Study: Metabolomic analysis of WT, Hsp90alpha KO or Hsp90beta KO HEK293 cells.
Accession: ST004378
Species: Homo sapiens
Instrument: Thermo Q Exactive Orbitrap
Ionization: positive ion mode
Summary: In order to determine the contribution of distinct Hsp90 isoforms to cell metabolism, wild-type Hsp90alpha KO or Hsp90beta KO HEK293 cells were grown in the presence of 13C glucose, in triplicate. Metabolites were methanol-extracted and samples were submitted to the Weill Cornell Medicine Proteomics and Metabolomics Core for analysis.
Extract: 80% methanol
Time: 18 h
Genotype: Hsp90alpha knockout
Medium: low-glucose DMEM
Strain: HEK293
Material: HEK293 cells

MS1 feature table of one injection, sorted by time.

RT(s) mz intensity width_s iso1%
1207 110.071 3.1e5 5 -
1207 130.159 2.9e5 5 -
1207 114.066 2.9e5 5 -
1207 128.082 2.8e5 5 -
1207 117.066 2.7e5 5 -
1207 181.028 2.5e5 5 -
1207 116.071 2.4e5 5 -
1207 180.159 2.2e5 5 -
1207 139.098 1.8e5 5 -
1207 80.049 1.6e5 7 -
1207 116.082 1.5e5 5 -
1207 115.050 1.5e5 5 -
1207 120.056 1.2e5 5 -
1207 126.055 1.2e5 5 -
1207 131.118 1.2e5 5 -
1207 97.040 1.2e5 7 -
1207 112.050 1.2e5 5 -
1207 136.076 9.2e4 5 -
1207 144.077 8.7e4 5 -
1207 220.083 8.1e4 7 -
1207 116.107 7.7e4 5 -
1207 108.055 7.2e4 5 -
1207 148.087 7.1e4 7 -
1207 168.096 6.3e4 7 -
1207 138.055 6.1e4 5 -
1207 144.102 6.0e4 5 -
1207 160.097 5.2e4 5 -
1207 158.117 4.3e4 14 -
1207 304.248 4.3e4 8 -
1207 201.066 3.6e4 5 -
1207 404.235 3.6e4 16 -
1207 177.077 3.0e4 5 -
1207 144.138 2.9e4 14 -
